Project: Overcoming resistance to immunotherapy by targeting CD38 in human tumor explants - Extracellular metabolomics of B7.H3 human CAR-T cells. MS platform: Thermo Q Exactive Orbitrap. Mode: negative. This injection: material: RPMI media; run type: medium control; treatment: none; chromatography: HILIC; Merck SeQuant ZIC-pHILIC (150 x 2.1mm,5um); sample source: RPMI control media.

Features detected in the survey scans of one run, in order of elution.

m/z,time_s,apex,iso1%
229.035,663,2.6e5,-
131.082,664,2.7e6,-
267.107,664,7.8e5,-
149.009,664,6.8e5,-
146.993,664,6.5e5,-
455.115,664,6.3e5,-
275.040,664,5.6e5,-
371.134,664,5.4e5,-
135.022,664,4.5e5,-
553.093,664,3.9e5,-
275.135,664,3.2e5,-
143.035,666,2.3e6,-
425.038,666,2.1e6,17
477.069,666,1.8e6,18
217.035,666,1.1e6,-
671.322,666,6.8e5,28
424.041,666,5.5e5,-
439.130,666,5.0e5,-
476.072,666,3.8e5,-
380.063,666,3.5e5,-
156.078,666,3.3e5,-
381.047,666,3.2e5,-
769.302,666,3.0e5,-
249.061,666,2.9e5,-
287.135,666,2.7e5,-
311.062,666,2.5e5,-
353.053,666,2.5e5,-
219.175,667,5.8e5,-
215.114,667,2.6e5,-
304.991,667,2.5e5,-
406.031,668,8.3e5,-
272.040,669,2.7e6,11
124.040,669,1.8e6,-
392.015,669,1.5e6,-
135.024,669,1.3e6,-
469.063,669,8.0e5,-
408.030,669,4.7e5,-
183.029,669,2.9e5,-
405.127,669,2.5e5,-
543.178,670,2.3e6,20
379.032,670,2.2e6,-
145.098,670,9.7e5,-
96.977,670,8.5e5,-
663.138,670,3.5e5,-
565.161,670,2.5e5,-
135.040,670,2.5e5,-
135.034,671,1.6e6,-
228.996,671,1.5e6,-
456.992,671,1.4e6,17
328.937,671,1.1e6,-
641.157,671,1.0e6,22
88.988,671,9.4e5,-
422.049,671,3.0e5,-
135.047,671,2.6e5,-
238.007,673,3.7e5,-
308.154,673,2.6e5,-
415.036,674,2.6e6,16
307.047,674,1.8e6,15
437.018,674,1.3e6,18
350.041,674,7.8e5,-
346.947,674,7.6e5,-
105.757,674,4.8e5,-
217.119,674,3.9e5,-
152.986,674,3.5e5,-
217.976,674,2.8e5,-
208.046,674,2.4e5,-
162.056,674,2.4e5,-
423.254,674,2.4e5,-
279.052,675,1.4e6,-
157.011,675,1.0e6,-
362.084,675,1.0e6,-
390.954,675,7.4e5,-
161.026,675,4.7e5,-
459.000,675,4.6e5,-
72.993,675,3.6e5,-
278.056,675,3.6e5,-
422.791,675,2.8e5,-
380.035,675,2.8e5,-
75.009,676,1.5e6,-
378.036,676,6.6e5,-
306.051,676,5.4e5,-
326.973,677,8.9e5,-
377.052,677,2.6e5,-
310.988,678,2.2e6,8
338.072,678,9.2e5,-
273.024,678,7.2e5,-
392.027,678,7.0e5,-
309.991,678,5.5e5,-
176.020,678,4.8e5,-
135.038,678,3.6e5,-
173.129,678,2.4e5,-
334.042,678,2.4e5,-
231.109,679,5.7e5,-
363.068,679,4.4e5,-
156.030,681,9.5e5,-
201.135,681,6.6e5,-
220.976,681,5.3e5,-
313.019,681,3.7e5,-
178.051,682,1.4e6,-
321.046,682,4.0e5,-
123.902,682,3.4e5,-
221.030,682,3.0e5,-
136.040,683,4.8e5,-
335.073,683,2.5e5,-
239.003,684,1.1e6,-
135.024,684,9.9e5,-
363.037,684,5.0e5,23
387.969,684,3.3e5,-
348.955,684,3.0e5,-
388.965,685,1.4e6,-
466.942,685,2.8e5,-
135.024,686,8.1e5,-
395.063,688,7.6e5,-
135.025,688,6.7e5,-
293.051,688,6.4e5,-
425.080,688,5.4e5,23
247.045,688,4.1e5,-
179.019,688,3.7e5,-
267.035,688,2.9e5,-
255.014,688,2.9e5,-
254.988,688,2.9e5,-
201.051,689,8.2e5,8
432.091,689,3.3e5,-
580.258,691,5.5e5,-
316.981,691,4.1e5,-
242.961,691,2.8e5,-
341.072,692,7.9e5,-
334.046,692,6.1e5,-
275.040,692,6.0e5,15
275.088,692,4.2e5,-
263.040,692,3.1e5,-
379.050,692,3.0e5,-
335.042,693,2.2e6,10
368.059,693,1.8e6,13
204.999,693,8.0e5,-
455.084,695,2.2e6,16
454.088,695,5.4e5,-
665.215,695,2.7e5,-
258.920,696,3.9e5,-
365.081,697,1.1e6,-
245.030,697,7.8e5,-
257.030,697,7.6e5,14
335.006,697,6.8e5,10
246.991,697,3.4e5,-
235.045,698,6.6e5,-
302.147,698,5.0e5,-
222.972,698,4.6e5,-
206.030,698,2.4e5,-
201.004,699,2.7e6,9
300.949,699,8.1e5,-
178.982,699,7.8e5,-
177.986,699,2.4e5,-
252.982,699,2.4e5,-
149.009,700,2.5e6,5
139.040,700,8.3e5,-
201.040,700,3.9e5,-
291.035,700,2.8e5,-
299.953,700,2.4e5,-
263.051,703,3.9e5,-
219.062,703,3.4e5,-
230.996,703,3.1e5,-
157.014,704,2.5e5,-
231.941,704,2.4e5,-
208.934,705,1.6e6,-
146.046,705,1.3e6,5
232.924,705,1.0e6,-
154.947,705,9.5e5,-
265.056,705,4.7e5,-
308.154,705,4.0e5,19
194.905,705,3.7e5,-
190.035,705,3.5e5,-
173.957,705,3.2e5,-
246.025,705,2.7e5,-
317.062,705,2.5e5,-
210.931,706,5.9e5,-
233.030,706,5.4e5,-
286.911,706,4.3e5,-
362.084,710,1.6e6,14
305.051,710,3.6e5,-
390.981,712,1.2e6,17
312.007,712,1.1e6,-
187.024,712,6.1e5,9
236.023,712,3.2e5,-
345.057,713,4.5e5,-
389.985,713,3.3e5,-
262.953,716,6.5e5,-
340.930,716,4.0e5,-
128.968,717,9.0e5,-
132.995,717,6.9e5,-
308.072,717,5.3e5,24
204.015,717,2.7e5,-
617.153,718,1.6e6,21
305.062,718,1.1e6,11
263.051,718,5.1e5,16
219.062,718,4.0e5,-
186.965,718,4.0e5,-
367.926,718,3.0e5,-
424.919,719,2.5e5,-
200.965,720,2.3e6,5
110.970,720,1.5e6,-
128.968,720,1.4e6,14
348.916,720,6.4e5,-
402.925,720,3.3e5,23
204.979,720,2.9e5,-
209.976,722,2.4e6,-
290.947,722,1.9e6,9
366.927,722,1.6e6,-
148.954,722,1.6e6,-
289.948,722,1.4e6,-
132.995,722,1.2e6,-
298.916,722,9.9e5,9
138.987,722,5.8e5,-
96.960,722,5.7e5,-
312.942,722,5.1e5,-
202.941,722,4.8e5,-
211.971,722,4.7e5,-
200.952,722,4.2e5,-
192.961,722,3.9e5,-
228.921,722,3.5e5,-
131.998,722,2.5e5,-
312.930,722,2.4e5,-
365.930,723,4.2e5,-
314.945,723,4.1e5,16
271.938,723,4.0e5,24
392.923,723,3.0e5,22
198.954,724,8.3e5,-
88.985,724,5.9e5,-
113.024,725,2.1e6,-
118.942,725,1.2e6,-
269.942,725,9.2e5,-
217.035,725,8.0e5,-
98.956,725,6.9e5,-
208.937,725,6.3e5,-
272.935,725,2.5e5,-
194.941,726,5.2e5,-
272.918,728,4.7e5,-
252.914,729,1.7e6,-
336.858,730,1.3e6,-
293.051,730,8.1e5,-
391.018,730,6.1e5,-
96.956,730,6.0e5,-
204.998,730,3.9e5,-
351.037,730,3.7e5,-
96.955,730,3.1e5,-
175.937,730,2.9e5,-
97.959,731,1.1e6,-
294.179,731,5.2e5,13
254.894,731,4.0e5,-
176.933,731,3.6e5,-
272.041,731,2.8e5,-
275.040,731,2.4e5,-
79.957,731,2.4e5,-
176.917,732,1.2e6,-
195.926,732,1.1e6,-
268.997,732,1.0e6,-
218.905,732,7.8e5,-
292.894,732,7.1e5,-
314.876,732,6.4e5,-
236.883,732,5.4e5,-
134.916,732,3.6e5,-
280.890,732,2.5e5,-
314.864,734,1.7e6,18
138.970,734,1.7e6,-
232.883,734,6.6e5,-
206.945,734,2.5e5,-
96.969,735,2.2e6,-
96.956,735,7.1e5,-
217.016,735,5.4e5,-
136.940,735,5.0e5,15
310.956,735,4.1e5,-
296.972,735,3.5e5,-
391.032,735,3.0e5,-
408.923,735,2.7e5,-
288.986,736,1.6e6,7
212.989,736,1.0e6,12
434.813,736,4.9e5,19
87.008,737,1.3e6,-
85.029,737,1.2e6,-
272.077,737,5.1e5,-
236.105,737,3.4e5,-
293.996,738,1.6e6,-
230.999,738,1.0e6,16
456.807,738,4.3e5,-
126.988,738,3.8e5,-
362.041,738,3.1e5,-
293.175,739,2.3e6,-
113.024,739,2.1e6,-
130.087,739,1.5e6,-
237.124,739,1.4e6,15
363.037,739,1.2e6,16
98.956,741,2.5e6,-
372.970,741,2.3e6,14
371.974,741,6.1e5,-
381.048,741,5.4e5,15
218.944,741,4.5e5,-
127.003,742,3.6e5,-
177.004,742,3.2e5,-
170.993,742,2.8e5,-
270.925,743,2.4e5,-
175.024,744,6.7e5,8
205.035,744,4.3e5,-
137.024,744,4.1e5,-
207.014,744,3.9e5,-
387.057,744,2.8e5,18
310.988,745,2.5e5,-
277.056,749,3.9e5,-
163.025,750,6.7e5,-
259.045,750,5.2e5,13
365.036,750,4.1e5,-
321.046,751,1.6e6,13
285.154,751,5.4e5,11
305.047,751,5.2e5,-
335.062,751,3.4e5,-
261.025,752,7.4e5,11
317.062,757,8.3e5,14
292.891,759,2.6e5,-
311.001,762,2.4e5,-
100.985,764,8.1e5,-
333.046,764,6.8e5,15
313.004,764,2.7e5,-
310.902,764,2.4e5,-
208.934,765,1.7e6,-
319.030,768,1.2e6,15
288.909,768,2.4e5,-
159.114,769,7.5e5,9
210.931,769,6.8e5,-
286.912,769,5.6e5,-
174.947,772,3.4e5,-
359.026,774,3.5e5,23
336.898,775,3.8e5,-
147.030,776,1.4e6,6
261.025,779,8.2e5,-
381.031,791,7.1e5,13
276.931,795,3.6e5,-
162.960,795,2.6e5,-
298.913,796,2.8e5,-
240.053,797,3.6e5,-
323.146,800,4.6e5,14
130.087,801,1.2e6,-
485.198,801,3.4e5,26
94.993,801,2.4e5,-
100.985,802,7.6e5,-
321.046,802,3.0e5,-
96.977,803,7.1e5,-
159.030,803,4.1e5,-
231.014,803,4.0e5,-
89.024,804,2.5e6,-
76.970,809,1.2e6,-
185.090,809,6.9e5,-
161.009,809,3.2e5,-
298.056,811,3.5e5,13
113.024,812,1.3e6,-
124.988,812,4.8e5,-
320.062,812,3.4e5,21
347.025,814,1.9e6,16
96.969,814,1.6e6,-
142.998,814,1.0e6,6
313.185,815,1.6e6,-
203.088,815,4.5e5,-
140.983,815,2.5e5,-
232.924,816,1.4e6,-
145.103,816,4.0e5,-
265.056,816,3.5e5,-
233.924,816,2.7e5,-
239.140,817,2.6e5,-
217.035,819,3.5e5,10
233.030,821,2.6e5,-
127.003,824,1.6e6,5
100.985,824,7.3e5,-
194.905,824,6.6e5,-
115.003,825,5.2e5,-
341.192,825,4.8e5,14
94.993,825,2.6e5,-
113.024,826,1.3e6,-
117.019,826,4.3e5,-
145.014,826,3.4e5,-
116.928,826,3.1e5,-
235.078,828,4.3e5,-
293.063,828,3.0e5,-
96.969,830,2.1e6,-
391.179,831,5.0e5,-
105.019,831,3.8e5,-
271.081,831,3.2e5,-
581.263,831,2.6e5,-
89.024,832,2.4e6,-
132.086,832,1.4e6,-
173.094,833,9.6e5,-
543.310,835,5.6e5,-
130.087,837,1.5e6,-
85.029,837,4.0e5,-
369.186,837,3.3e5,-
131.076,837,3.0e5,-
173.096,839,2.0e6,-
154.062,839,7.4e5,-
173.043,839,4.3e5,-
126.056,840,1.0e6,-
96.977,840,8.3e5,-
112.088,840,2.4e5,-
114.056,841,1.0e6,-
213.084,841,6.0e5,-
